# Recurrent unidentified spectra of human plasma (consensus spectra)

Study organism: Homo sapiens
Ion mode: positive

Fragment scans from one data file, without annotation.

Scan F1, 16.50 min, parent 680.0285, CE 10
465.7188:1 554.8266:1 680.0280:100

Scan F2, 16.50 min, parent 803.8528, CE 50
70.0655:100 72.0812:51 84.0447:15 86.0968:27 88.0397:15 102.0553:18 110.0716:22 114.0553:38 115.0869:12 116.0709:16 120.0811:81 129.1025:24 158.0926:21 169.0610:11 175.1192:29 185.0924:85 187.0716:17 211.0715:11 213.0873:48 240.0983:12 243.1453:12 282.1085:18

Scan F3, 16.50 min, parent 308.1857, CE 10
225.9114:2 226.9191:1 243.9220:7 244.9299:3 249.1119:4 261.9337:1 262.9398:1 266.9401:1 266.9583:1 284.9402:1 285.8703:1 308.1854:100

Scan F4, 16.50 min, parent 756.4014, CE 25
86.0958:6 101.0703:4 173.1278:100 174.1312:8 201.1228:37 202.1264:3 240.1337:7 258.1442:10 327.1658:6 329.1817:3 345.1762:6 422.2392:4 440.2499:6 511.2871:4

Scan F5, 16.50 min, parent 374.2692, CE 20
80.9477:1 120.0806:1 135.0029:2 171.0804:1 244.9291:1 262.9396:1 334.1590:1 374.2688:100

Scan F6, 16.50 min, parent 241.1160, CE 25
69.0700:2 84.9598:1 85.0285:17 89.0598:5 90.0631:3 115.9793:1 131.9743:3 133.0860:1 133.9899:1 149.9848:2 158.9277:1 158.9963:1 159.9691:2 176.9383:3 177.0070:3 177.9797:4 180.0995:4 194.9490:2 199.1305:1 199.9964:3 218.0069:2 241.1158:100

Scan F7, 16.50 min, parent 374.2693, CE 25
72.0808:1 80.9478:1 90.9765:1 120.0808:1 132.9871:1 135.0029:2 176.0656:1 221.9135:1 244.9293:1 245.9244:1 262.9396:1 374.2688:100

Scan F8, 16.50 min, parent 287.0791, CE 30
60.0808:3 85.0285:30 155.0341:100 156.0373:5 203.0028:3 222.8993:5 287.0792:10

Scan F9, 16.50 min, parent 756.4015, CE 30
72.0801:6 74.0594:4 86.0957:10 101.0703:8 128.1063:3 173.1278:100 174.1312:8 201.1228:26 240.1337:8 258.1442:9 288.2024:3 327.1658:5 345.1763:4

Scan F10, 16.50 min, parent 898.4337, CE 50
56.0499:32 60.0448:9 70.0655:8 74.0604:8 84.0447:30 86.0968:100 87.0557:14 101.0713:19 120.0811:80 128.1072:7 162.0917:7 165.0695:13 173.1287:99 186.0870:9 187.0715:11 197.0559:7 201.1236:20 207.1131:30 214.0865:26 225.0508:8 252.0981:17 275.1759:8

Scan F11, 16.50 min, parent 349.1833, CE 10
349.1830:100

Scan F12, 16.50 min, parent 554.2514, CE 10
72.0808:5 118.0863:13 175.1077:13 232.1289:5 289.1505:75 290.1534:7 359.1196:16 418.1929:63 419.1960:10 489.2299:100 490.2330:19 506.1877:24 507.1914:6 554.2489:4

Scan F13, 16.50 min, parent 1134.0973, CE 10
1134.0963:100

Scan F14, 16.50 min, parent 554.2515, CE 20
72.0809:48 118.0863:48 129.1023:9 159.0766:8 172.0717:9 175.1077:62 187.0712:21 232.1291:16 244.0926:10 271.1401:12 289.1506:70 290.1539:7 315.1297:7 359.1194:22 400.1821:13 418.1930:58 419.1960:9 454.1921:8 471.2201:8 489.2300:100 490.2332:20 506.1874:18

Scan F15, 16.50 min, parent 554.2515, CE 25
72.0809:92 118.0863:78 120.0809:16 129.1023:25 159.0764:20 172.0715:15 175.1077:100 187.0712:44 232.1292:25 244.0928:16 271.1402:20 283.1038:16 289.1506:71 315.1299:14 354.1769:14 359.1191:23 400.1823:15 418.1931:42 471.2203:13 489.2301:72 490.2323:16 506.1881:13

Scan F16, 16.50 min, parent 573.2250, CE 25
72.0809:6 120.0808:2 141.0659:2 159.0764:5 187.0713:5 359.1198:2 394.1687:5 394.6696:1 430.6579:2 480.1926:10 480.6937:4 506.1733:1 514.6867:2 523.6903:25 524.1920:11 524.6928:3 527.1773:1 533.7122:2 555.7063:6 556.2072:3 564.2195:2 573.2244:100

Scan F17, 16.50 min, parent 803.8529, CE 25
70.0653:15 175.1191:39 184.0734:13 185.0923:57 187.0716:15 213.0872:100 229.0821:15 257.0771:17 274.1033:24 282.1088:13 300.1190:41 311.1350:17 331.2090:14 339.1298:63 357.1404:31 383.1198:31 388.2304:17 445.2518:77 468.1723:14 486.1838:17 574.2947:21 645.3315:19

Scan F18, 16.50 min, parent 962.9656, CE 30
60.0448:7 72.0812:32 86.0604:8 110.0717:53 114.0553:24 117.0661:8 129.1025:13 159.1130:7 171.0766:17 195.0878:10 212.1033:10 226.1189:7 230.1138:26 240.0981:100 241.1016:8 258.1086:47 286.1400:8 311.1719:10 339.1664:54 357.1770:23 389.1305:8 428.2140:7

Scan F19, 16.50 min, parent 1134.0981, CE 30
70.0597:14 86.0911:19 173.1235:67 175.1139:18 201.1186:45 240.1295:20 258.1401:33 271.1720:22 288.1985:94 327.1619:29 329.1780:23 345.1725:32 422.2360:18 440.2466:30 474.2633:29 511.2840:33 543.7909:21 603.3443:16 660.3435:15 1077.5535:25 1078.0549:28 1134.0970:100

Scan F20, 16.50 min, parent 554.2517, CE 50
70.0651:8 72.0808:100 84.0444:19 86.0964:33 87.0553:8 102.0549:33 110.0713:10 115.0502:16 118.0862:45 120.0807:81 127.0502:10 129.1022:43 141.0658:21 159.0764:23 169.0607:13 173.0920:8 175.1076:32 187.0713:23 198.0872:8 201.0871:10 227.1391:8 233.1646:9

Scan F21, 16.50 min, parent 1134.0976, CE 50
70.0598:65 72.0755:22 74.0547:10 84.0391:23 86.0911:59 101.0657:34 112.0818:12 115.0814:12 128.1019:10 129.0608:8 129.0971:9 157.0922:8 159.0867:15 173.1236:100 175.1140:8 183.1443:18 201.1186:39 211.1394:9 226.1139:9 240.1297:17 258.1403:15 339.1981:11

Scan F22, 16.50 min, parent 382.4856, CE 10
70.0652:5 72.0809:34 118.0863:5 124.0391:4 141.0659:26 159.0764:81 160.0799:4 170.0448:3 187.0713:100 188.0748:6 263.1388:10 300.1445:4 340.8632:4 354.1773:5 358.8932:12 359.9107:4 367.1507:7 376.8159:4

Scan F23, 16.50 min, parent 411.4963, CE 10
60.0446:3 72.0809:2 117.0660:1 145.0608:5 274.1033:1 370.9573:1 394.1687:1 396.1607:1 405.4930:2 405.8271:1 411.4961:100

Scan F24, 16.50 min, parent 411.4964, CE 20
60.0446:100 70.0289:6 72.0809:44 102.0551:7 117.0660:29 118.0864:7 145.0609:37 187.0713:3 394.1685:9 394.6700:3 411.4964:8

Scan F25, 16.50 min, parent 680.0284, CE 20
70.0622:3 155.0788:3 156.0742:3 254.1479:4 368.1546:4 388.6807:9 389.1821:3 465.7181:63 466.2195:29 466.7210:7 467.2230:4 469.7733:3 498.2841:7 498.7856:4 540.8286:5 541.3310:3 554.8263:25 555.3282:16 555.8293:4 631.8635:5 632.3660:2 680.0283:100

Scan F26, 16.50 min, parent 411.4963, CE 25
60.0445:100 70.0289:6 72.0809:44 102.0550:9 117.0659:25 118.0863:5 120.0808:4 145.0608:21 159.0764:4 187.0714:5 394.1684:6

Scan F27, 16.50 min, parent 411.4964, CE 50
55.0543:7 60.0444:100 70.0288:5 70.0651:4 72.0808:55 84.0444:24 86.0964:14 96.0445:4 102.0549:23 117.0659:11 118.0862:5 120.0807:27 124.0393:5 129.1022:5 141.0658:11 145.0608:4 159.0763:6 187.0714:4

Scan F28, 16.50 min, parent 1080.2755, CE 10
148.3602:6 148.3821:6 1080.2766:100

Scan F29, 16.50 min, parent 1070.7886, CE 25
70.0647:13 110.0709:70 111.0742:4 186.1234:5 235.1186:14 263.1387:100 264.1422:14 273.1343:6 301.1291:9 351.1774:6 364.1767:5 372.1668:4 382.1870:27 383.1907:6 400.1977:60 401.2009:12

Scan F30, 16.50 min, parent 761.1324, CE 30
56.0498:10 70.0654:17 74.0239:17 75.0266:13 84.0446:8 86.0967:16 102.0552:22 149.0268:8 166.0534:100 173.0922:14 183.1493:8 184.0734:35 195.0765:6 201.0869:19 211.1442:6 213.0870:23 259.0749:12 277.0854:42 295.0959:12 397.2087:5 427.1282:5 445.1388:8

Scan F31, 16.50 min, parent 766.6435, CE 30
70.0655:55 84.0447:15 84.0811:35 86.0967:72 101.0712:35 102.0553:13 129.1025:60 183.1494:36 197.1287:17 211.1442:17 215.1393:80 225.1236:16 243.1342:15 353.1818:16 421.1864:25 473.7185:100 474.2200:51 474.7197:16 517.2347:24 645.8493:16 736.2930:41 737.2951:13

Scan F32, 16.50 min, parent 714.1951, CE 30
70.0623:83 72.0780:38 110.0686:100 111.0719:5 141.0997:5 169.0948:7 186.1213:42 213.0847:5 214.1163:6 225.0960:7 263.1369:93 264.1405:13 310.1379:8 333.1653:11 351.1757:10 421.6993:9 464.2128:6 527.7392:15 528.2409:9 577.2741:15 577.7758:10 705.6228:5

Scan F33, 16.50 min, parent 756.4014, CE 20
86.0955:3 173.1276:100 174.1311:7 201.1226:65 202.1262:6 240.1335:6 258.1441:11 327.1657:6 329.1815:4 345.1762:10 422.2391:5 430.2653:3 440.2498:12 458.2604:7 511.2869:9 529.2976:4 756.4008:6

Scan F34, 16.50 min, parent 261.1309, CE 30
84.9596:1 157.8972:1 175.9079:2 193.9184:1 219.8977:1 237.9083:3 261.1308:100

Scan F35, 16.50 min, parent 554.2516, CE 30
72.0811:98 86.0967:14 118.0864:87 120.0810:36 129.1024:38 141.0660:15 159.0765:30 172.0717:18 175.1078:100 187.0714:41 201.0868:15 232.1295:20 233.1652:15 244.0927:16 261.1604:14 271.1401:25 283.1039:18 289.1508:46 354.1773:15 359.1193:18 418.1934:16 489.2296:29

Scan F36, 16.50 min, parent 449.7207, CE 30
56.0498:12 60.0448:4 84.0447:8 86.0968:33 87.0555:5 101.0712:8 120.0809:6 165.0695:4 173.1287:100 174.1322:7 186.0874:8 187.0714:10 201.1236:30 204.0980:6 214.0865:5 276.1018:5 295.1110:7 316.0962:10 330.1815:4 334.1079:8 351.1334:7 431.2030:12

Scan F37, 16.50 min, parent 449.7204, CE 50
56.0497:20 60.0446:15 70.0652:4 83.0603:3 84.0446:31 86.0966:100 87.0555:17 87.0999:5 101.0710:9 110.0712:3 120.0808:44 128.1070:10 165.0693:6 173.1284:78 174.1317:6 186.0872:7 187.0714:8 201.1234:11 207.1128:10 214.0863:11 252.0980:12 316.0960:7

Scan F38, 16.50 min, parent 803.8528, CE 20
175.1193:58 185.0924:26 213.0873:75 257.0771:11 274.1037:21 274.1876:12 300.1190:37 331.2092:24 339.1296:39 344.1082:16 357.1402:26 359.1194:9 383.1197:32 388.2300:30 401.1308:13 445.2516:100 446.1524:10 446.2543:14 468.1732:14 486.1826:26 574.2950:30 645.3336:22

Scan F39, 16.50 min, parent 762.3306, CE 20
72.0810:14 166.0863:24 184.0734:22 229.1184:51 240.0979:22 241.0822:7 259.0924:82 277.1181:27 295.1290:15 311.1716:29 339.1662:100 340.1498:8 340.1705:7 358.1608:56 359.1640:5 388.1515:4 406.1603:18 424.1717:12 468.2090:44 469.2107:6 597.2517:9

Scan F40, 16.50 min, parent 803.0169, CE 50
70.0615:73 72.0772:16 80.9442:10 83.0566:8 84.0408:40 84.0772:51 86.0929:100 101.0674:19 102.0514:49 110.0678:99 129.0988:50 131.1144:13 155.0782:14 173.0890:36 183.1461:14 197.1252:8 201.0839:26 215.1361:9 225.1202:7 240.1311:13 242.1469:8 267.1057:9

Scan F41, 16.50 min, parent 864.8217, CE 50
70.0658:70 72.0814:27 83.0610:9 84.0449:6 86.0970:26 93.0451:6 110.0718:100 111.0749:4 112.0873:4 115.0871:7 120.0814:15 127.0870:9 131.0820:7 141.1028:8 155.0820:8 159.0767:4 175.1082:4 186.1239:8 216.0981:6 219.1246:6 235.1082:41 263.1030:19

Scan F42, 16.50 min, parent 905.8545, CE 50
56.0500:3 70.0658:100 71.0690:4 72.0814:7 84.0450:9 84.0814:16 86.0970:9 98.0606:11 102.0554:4 104.0533:4 120.0814:4 126.0554:7 129.1028:15 141.1028:8 153.1027:11 167.1183:4 195.1133:8 199.1083:7 201.1061:6 226.1553:6 227.1033:9 284.1246:4

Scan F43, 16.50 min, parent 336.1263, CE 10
80.9471:1 149.0226:3 168.1012:1 205.0854:1 223.0962:1 253.8800:1 268.9553:1 271.9997:11 272.9951:1 276.9532:1 290.0104:5 294.9263:1 294.9780:1 295.0150:3 295.0474:1 313.2042:1 313.8902:1 336.1264:100

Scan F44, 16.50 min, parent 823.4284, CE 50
70.0644:74 84.0437:78 84.0801:65 86.0957:88 101.0702:49 102.0542:25 110.0706:100 112.0862:11 115.0858:12 129.0651:16 129.1015:68 131.1172:9 175.1182:9 183.1486:14 197.1278:26 212.1024:11 215.1384:45 225.1228:13 240.1335:19 241.0813:11 246.1554:14 267.1083:13

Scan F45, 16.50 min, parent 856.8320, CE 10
577.2738:2 856.8327:100

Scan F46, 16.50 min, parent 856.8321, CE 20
70.0628:7 72.0784:3 110.0690:3 186.1215:2 263.1371:48 264.1406:7 421.6995:5 527.7394:15 528.2410:9 528.7424:3 577.2737:64 577.7753:42 578.2767:14 578.7781:3 853.6292:5 853.8288:4 854.0293:3 854.4268:2 856.8329:100

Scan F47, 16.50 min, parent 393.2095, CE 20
80.9468:1 90.9755:1 135.0020:1 149.0224:2 150.0257:1 245.9239:1 256.9052:1 320.8298:1 324.8926:2 338.8409:1 347.0324:1 393.2094:100

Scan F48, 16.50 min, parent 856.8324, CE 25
70.0635:32 72.0792:11 110.0697:26 186.1223:12 214.1171:3 263.1377:100 264.1413:15 351.1763:5 400.1970:3 421.6999:9 422.2014:4 527.7398:29 528.2412:17 528.7425:5 577.2741:53 577.7756:36 578.2771:12 782.9054:4 853.6287:6 853.8293:6 854.0289:4 856.8332:33

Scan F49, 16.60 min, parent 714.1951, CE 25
70.0649:45 72.0806:26 110.0711:58 169.0968:4 186.1235:44 187.1270:3 213.0867:4 214.1185:9 263.1388:100 264.1423:14 310.1396:4 333.1668:8 351.1773:12 421.7005:9 422.2023:4 464.2136:4 527.7405:10 528.2421:6 577.2747:12 577.7767:10 679.0103:4 714.1956:4

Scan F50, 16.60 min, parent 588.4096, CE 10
588.4090:100

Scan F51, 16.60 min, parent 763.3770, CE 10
274.0912:19 292.1019:11 705.1575:24 705.3576:45 705.5582:43 705.7588:31 705.9584:16 706.1602:3 763.3763:100

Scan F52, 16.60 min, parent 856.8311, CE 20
70.0648:18 72.0804:7 110.0708:9 186.1233:6 263.1386:100 264.1421:14 421.7007:7 527.7404:7 528.2421:5 577.2743:20 577.7762:12 578.2773:4 856.8333:6

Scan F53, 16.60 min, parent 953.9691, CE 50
60.0431:8 70.0639:34 72.0795:12 84.0431:17 84.0795:64 86.0951:11 96.0431:8 110.0700:84 120.0795:31 121.0271:19 126.0537:22 129.1010:100 136.0744:28 138.0538:24 144.0643:21 186.0748:9 186.1225:11 219.1229:8 225.0971:10 226.1539:10 227.1016:10 333.1661:8

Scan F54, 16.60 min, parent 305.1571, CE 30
84.9594:1 305.1570:100

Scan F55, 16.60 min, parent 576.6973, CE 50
56.0498:26 70.0654:85 74.0240:30 75.0265:12 84.0447:100 84.0810:51 86.0967:92 101.0712:18 102.0552:95 110.0715:50 129.1024:24 130.0501:8 131.1180:11 149.0268:10 155.0817:15 166.0534:29 173.0922:41 183.1493:17 195.0766:10 201.0871:15 213.0871:50 215.1392:9

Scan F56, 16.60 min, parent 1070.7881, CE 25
70.0640:14 110.0702:78 235.1179:15 263.1380:100 264.1415:14 301.1285:10 382.1864:29 400.1969:60 401.2001:12 563.2602:8 930.4747:9 930.7245:9 971.4909:8 998.5070:11 998.7571:11 999.0073:9 1005.2557:9 1005.5056:20 1005.7557:23 1006.0062:16 1006.2558:9 1070.7889:21

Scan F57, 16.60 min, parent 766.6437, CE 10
766.6436:59 766.8940:100

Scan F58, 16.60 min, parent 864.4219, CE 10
861.6220:4 861.8217:4 862.0221:2 864.4210:100

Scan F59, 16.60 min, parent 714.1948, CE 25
70.0624:39 72.0780:22 110.0687:49 186.1214:42 263.1370:100 264.1404:15 351.1759:14 421.6995:12 527.7398:28 528.2408:16 577.2739:61 577.7757:38 578.2769:13 678.6762:13 678.8432:37 679.0096:43 679.1769:37 679.3438:18 711.5253:20 711.6923:23 711.8585:13 714.1955:49

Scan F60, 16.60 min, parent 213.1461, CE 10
83.0210:7 125.9858:8 130.9325:2 131.9294:7 143.9964:17 147.9893:4 148.9431:3 149.9400:22 154.9899:4 162.0072:2 167.0125:3 167.9507:2 172.9562:33 172.9768:17 173.0005:17 190.0030:5 190.9875:8 191.0114:2 191.0590:3 195.1226:16 208.0143:3 213.1462:100

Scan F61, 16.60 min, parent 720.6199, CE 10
166.0535:12 277.0855:1 295.0963:4 716.1162:1 716.3662:3 716.6167:1 716.8654:1 717.1129:2 720.6203:100

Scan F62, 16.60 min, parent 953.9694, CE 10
274.0905:4 292.1012:2 841.1838:2 881.1942:27 881.4448:54 881.6955:52 881.9462:33 882.1970:19 882.4474:6 953.9701:100

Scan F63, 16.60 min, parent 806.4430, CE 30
70.0655:30 84.0811:6 86.0967:18 101.0712:3 110.0715:4 129.1025:6 157.0974:5 173.0922:9 185.0922:9 201.0872:16 229.1548:100 230.1584:10 242.1499:5 314.1708:3 316.1868:16
